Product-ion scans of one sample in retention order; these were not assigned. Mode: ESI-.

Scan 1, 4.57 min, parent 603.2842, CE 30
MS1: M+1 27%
m/z 161.0241|999;603.2831|827

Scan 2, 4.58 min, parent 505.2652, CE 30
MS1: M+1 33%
m/z 339.5305|999

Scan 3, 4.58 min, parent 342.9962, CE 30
m/z 257.0448|197;313.0345|999

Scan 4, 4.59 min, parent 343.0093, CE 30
m/z 257.0471|426;313.0367|999

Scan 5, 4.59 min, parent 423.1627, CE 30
m/z 242.0230|12;257.0458|14;269.0446|23;270.0172|16;285.0408|48;298.0121|11;312.9624|21;313.0359|766;313.1409|11;313.1655|14;328.0593|999;328.1678|25;328.1823|21;328.3370|11;343.0828|269

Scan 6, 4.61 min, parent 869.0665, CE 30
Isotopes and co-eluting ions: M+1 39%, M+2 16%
m/z 343.0834|501;423.0398|999;423.7014|31;445.0228|194;855.0016|35

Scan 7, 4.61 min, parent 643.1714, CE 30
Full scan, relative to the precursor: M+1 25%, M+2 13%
m/z 179.0379|41;299.0097|388;437.1503|999;481.1406|280;519.2244|134;599.1835|173;643.1677|98

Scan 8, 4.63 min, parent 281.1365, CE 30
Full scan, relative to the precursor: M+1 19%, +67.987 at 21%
m/z 183.1388|856;195.1407|974;213.1499|999

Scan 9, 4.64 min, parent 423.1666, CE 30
m/z 242.0233|15;257.0475|17;269.0453|16;270.0169|16;285.0415|43;298.0129|13;313.0354|780;313.1397|10;313.1660|11;328.0591|999;328.1703|57;343.0825|252

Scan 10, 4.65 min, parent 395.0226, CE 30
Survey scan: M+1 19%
m/z 165.0181|254;283.0248|602;285.0324|112;298.0477|999;300.0298|213;300.0534|499;313.0742|397;315.0515|187;315.0822|105

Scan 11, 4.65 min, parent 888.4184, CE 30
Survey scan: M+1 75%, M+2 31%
m/z 213.1511|89;573.1920|48;641.2300|91;642.2305|288;674.2665|115;888.4185|999

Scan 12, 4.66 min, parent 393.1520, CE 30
m/z 255.0299|116;282.9336|17;283.0248|689;283.1156|17;283.1329|18;298.0486|999;298.1411|12;298.1526|13;298.1649|24;313.0722|241

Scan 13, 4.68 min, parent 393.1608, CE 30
m/z 255.0298|120;282.9393|10;282.9613|21;283.0250|651;283.1168|11;283.1340|22;298.0488|999;298.1424|15;298.1531|14;298.1657|21;313.0724|240

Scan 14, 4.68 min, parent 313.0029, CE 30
m/z 110.5076|74;255.0300|333;283.0239|999;295.6119|96

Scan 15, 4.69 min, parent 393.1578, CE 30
m/z 255.0302|112;282.9539|11;283.0251|721;283.1393|19;298.0485|999;298.1277|10;298.1531|13;298.1646|16;313.0722|298

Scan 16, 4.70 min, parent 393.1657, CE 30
m/z 255.0299|114;282.9583|18;283.0248|655;283.1212|21;283.1389|17;298.0485|999;298.1413|15;298.1524|13;298.1656|14;313.0718|265

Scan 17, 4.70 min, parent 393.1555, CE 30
m/z 255.0298|113;282.9536|11;282.9702|11;283.0251|664;283.1184|16;298.0486|999;298.1401|18;298.1534|13;298.1641|16;298.1786|12;313.0727|249

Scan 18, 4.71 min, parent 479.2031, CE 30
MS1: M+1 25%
m/z 161.0233|83;249.1864|123;267.1962|999;293.1782|316;311.1872|141;479.1972|341

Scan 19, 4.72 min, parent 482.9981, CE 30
m/z 415.0096|999

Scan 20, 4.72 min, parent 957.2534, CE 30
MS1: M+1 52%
m/z 101.4049|43;313.0729|293;393.0280|999

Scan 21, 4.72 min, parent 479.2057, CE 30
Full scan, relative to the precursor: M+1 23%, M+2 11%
m/z 152.9950|36;167.0089|71;249.1837|59;267.1965|999;293.1765|448;311.1871|171

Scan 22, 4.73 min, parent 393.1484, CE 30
m/z 255.0302|106;270.0536|11;283.0250|678;283.1125|14;283.1331|26;298.0486|999;298.1407|11;298.1538|18;298.1654|12;313.0724|236

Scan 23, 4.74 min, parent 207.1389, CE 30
m/z 207.1383|999

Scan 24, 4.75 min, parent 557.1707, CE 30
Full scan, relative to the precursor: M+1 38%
m/z 161.0246|182;179.0360|200;256.9972|772;395.1393|999;435.3026|89;557.1747|133

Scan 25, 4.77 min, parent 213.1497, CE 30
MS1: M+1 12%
m/z 114.8309|999

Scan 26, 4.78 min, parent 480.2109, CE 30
m/z 267.1969|351;268.2003|999;293.1773|404;294.1800|452

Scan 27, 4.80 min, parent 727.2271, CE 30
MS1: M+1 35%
m/z 299.0086|399;521.2056|999;565.1964|420;683.2411|818;727.2299|361

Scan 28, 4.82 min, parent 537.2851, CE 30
m/z 179.0344|144;201.0175|503;271.8522|106;375.0717|999

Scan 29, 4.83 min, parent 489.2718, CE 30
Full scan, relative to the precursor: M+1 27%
m/z 161.0247|999

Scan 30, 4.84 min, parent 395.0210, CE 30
m/z 165.0199|244;255.0303|142;283.0265|429;298.0495|999;300.0269|164;300.0554|275;313.0698|116;315.0489|261;315.0781|147

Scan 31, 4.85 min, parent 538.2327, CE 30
m/z 173.0456|999;242.4715|213

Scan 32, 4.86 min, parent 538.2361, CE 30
m/z 173.0451|999;433.2768|774

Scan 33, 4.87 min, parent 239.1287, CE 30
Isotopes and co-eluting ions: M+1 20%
m/z 139.0392|999

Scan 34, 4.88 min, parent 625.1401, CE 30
m/z 300.0295|906;301.0390|445;445.0795|247;625.1464|999

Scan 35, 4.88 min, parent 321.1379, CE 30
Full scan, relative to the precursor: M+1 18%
m/z 232.6275|999

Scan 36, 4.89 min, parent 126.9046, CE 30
m/z 126.9033|999

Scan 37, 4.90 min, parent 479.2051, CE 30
m/z 152.9959|88;267.1973|999;293.1742|409;311.1871|183;479.2026|264

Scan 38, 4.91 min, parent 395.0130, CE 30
m/z 165.0179|750;298.0493|532;300.0265|288;300.0539|270;315.0539|999

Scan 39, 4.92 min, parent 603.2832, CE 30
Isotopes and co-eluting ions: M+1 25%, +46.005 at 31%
m/z 132.9662|128;161.0242|999;603.2753|822

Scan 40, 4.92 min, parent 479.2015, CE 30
m/z 267.1967|999;293.1767|276

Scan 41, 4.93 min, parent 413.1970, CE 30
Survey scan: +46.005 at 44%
m/z 245.1740|999

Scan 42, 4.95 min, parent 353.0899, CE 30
m/z 191.0563|999

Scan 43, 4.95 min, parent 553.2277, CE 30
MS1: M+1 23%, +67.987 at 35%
m/z 127.0006|999

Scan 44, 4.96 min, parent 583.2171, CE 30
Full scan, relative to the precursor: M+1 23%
m/z 161.0434|790;351.2307|395;375.0694|999

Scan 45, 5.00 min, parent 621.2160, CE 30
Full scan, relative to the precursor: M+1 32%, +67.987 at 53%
m/z 127.0008|999;467.2325|335

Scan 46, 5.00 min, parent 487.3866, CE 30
m/z 101.0244|999

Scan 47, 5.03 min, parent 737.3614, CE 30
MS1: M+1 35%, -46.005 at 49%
m/z 293.2128|999;397.1342|575;415.1495|659

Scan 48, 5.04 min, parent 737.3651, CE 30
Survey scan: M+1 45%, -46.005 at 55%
m/z 235.0821|238;293.2130|999;397.1375|581;415.1481|719

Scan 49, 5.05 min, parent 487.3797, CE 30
m/z 101.0241|999

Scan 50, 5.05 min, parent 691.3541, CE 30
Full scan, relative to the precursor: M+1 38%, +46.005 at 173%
m/z 293.2137|999;483.0274|455

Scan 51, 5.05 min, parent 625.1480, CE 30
m/z 300.0266|999;301.0366|352;625.1491|893

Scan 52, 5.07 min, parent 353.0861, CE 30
m/z 135.0453|400;191.0536|999

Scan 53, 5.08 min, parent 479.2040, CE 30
m/z 152.9950|999

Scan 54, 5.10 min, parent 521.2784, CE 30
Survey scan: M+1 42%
m/z 161.0233|514;429.2298|999;447.2405|617;521.2792|685

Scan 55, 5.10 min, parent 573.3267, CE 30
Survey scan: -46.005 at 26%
m/z 467.3084|999

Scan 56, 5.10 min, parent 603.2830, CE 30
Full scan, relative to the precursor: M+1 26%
m/z 161.0244|999;603.2836|502

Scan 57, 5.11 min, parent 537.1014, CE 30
m/z 375.0698|999

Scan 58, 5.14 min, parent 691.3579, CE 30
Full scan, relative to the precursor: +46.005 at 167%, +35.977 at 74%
m/z 293.2138|999

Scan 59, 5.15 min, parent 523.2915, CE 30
m/z 431.2448|999;523.2894|660

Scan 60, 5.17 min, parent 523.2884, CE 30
m/z 161.0236|951;232.6832|269;431.2405|999;449.2496|767

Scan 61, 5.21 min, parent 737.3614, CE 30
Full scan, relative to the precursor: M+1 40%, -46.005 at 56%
m/z 293.2130|999;397.1342|554;415.1452|472

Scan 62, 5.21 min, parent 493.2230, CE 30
m/z 293.1766|999;325.2007|675

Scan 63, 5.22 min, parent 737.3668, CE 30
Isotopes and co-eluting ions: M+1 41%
m/z 293.2126|999;397.1343|468;415.1494|354

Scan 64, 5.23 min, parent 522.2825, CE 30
m/z 161.0240|600;430.2285|999;448.2416|572

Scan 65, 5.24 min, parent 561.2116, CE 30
m/z 161.0238|582;293.1745|646;325.2025|999;493.2214|130

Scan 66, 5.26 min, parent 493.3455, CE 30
m/z 110.9843|15;167.0113|10;167.1436|13;185.0226|50;193.1597|19;207.1759|23;249.1863|247;275.1656|122;281.2124|83;293.1762|999;293.2536|13;293.2666|12;293.2790|21;293.7034|14;307.1919|47;325.2024|362

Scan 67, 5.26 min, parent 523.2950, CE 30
m/z 161.0233|655;431.2424|999;449.2509|743

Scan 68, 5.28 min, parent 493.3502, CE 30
m/z 110.9852|15;167.0100|12;167.1435|18;185.0220|27;193.1599|22;207.1750|16;231.1732|12;249.1863|324;275.1654|116;281.2121|58;293.1762|999;293.2780|12;293.2911|18;293.3029|12;307.1922|40;325.2022|371;325.2973|11;325.3242|11

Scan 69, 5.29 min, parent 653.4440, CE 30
m/z 653.4384|999

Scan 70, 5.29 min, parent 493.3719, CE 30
m/z 136.0525|11;167.0128|14;167.1447|18;185.0224|43;193.1591|14;207.1759|29;231.1767|15;249.1859|278;275.1656|137;281.2129|84;292.6997|12;293.1765|999;293.2661|12;293.2849|29;293.3023|11;307.1916|47;325.2027|357

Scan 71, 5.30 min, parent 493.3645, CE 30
m/z 167.0118|10;167.1441|14;185.0226|52;193.1606|17;207.1767|21;231.1735|16;247.1695|12;249.1863|280;275.1653|117;281.2127|95;293.1761|999;293.2827|32;293.3043|16;307.1927|45;325.2025|414;331.1932|15

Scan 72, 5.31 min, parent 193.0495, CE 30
m/z 133.0295|999

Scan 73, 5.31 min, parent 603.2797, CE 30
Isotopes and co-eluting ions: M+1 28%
m/z 161.0233|999;603.2852|412

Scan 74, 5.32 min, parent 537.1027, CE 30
m/z 375.0702|999

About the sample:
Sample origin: Ipomoea batatas
MS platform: Shimadzu LCMS-9030
Method: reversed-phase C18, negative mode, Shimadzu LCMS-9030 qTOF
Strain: Bellevue
Material: leaves
Extract: 80% methanol
Sample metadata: number: 4
Title: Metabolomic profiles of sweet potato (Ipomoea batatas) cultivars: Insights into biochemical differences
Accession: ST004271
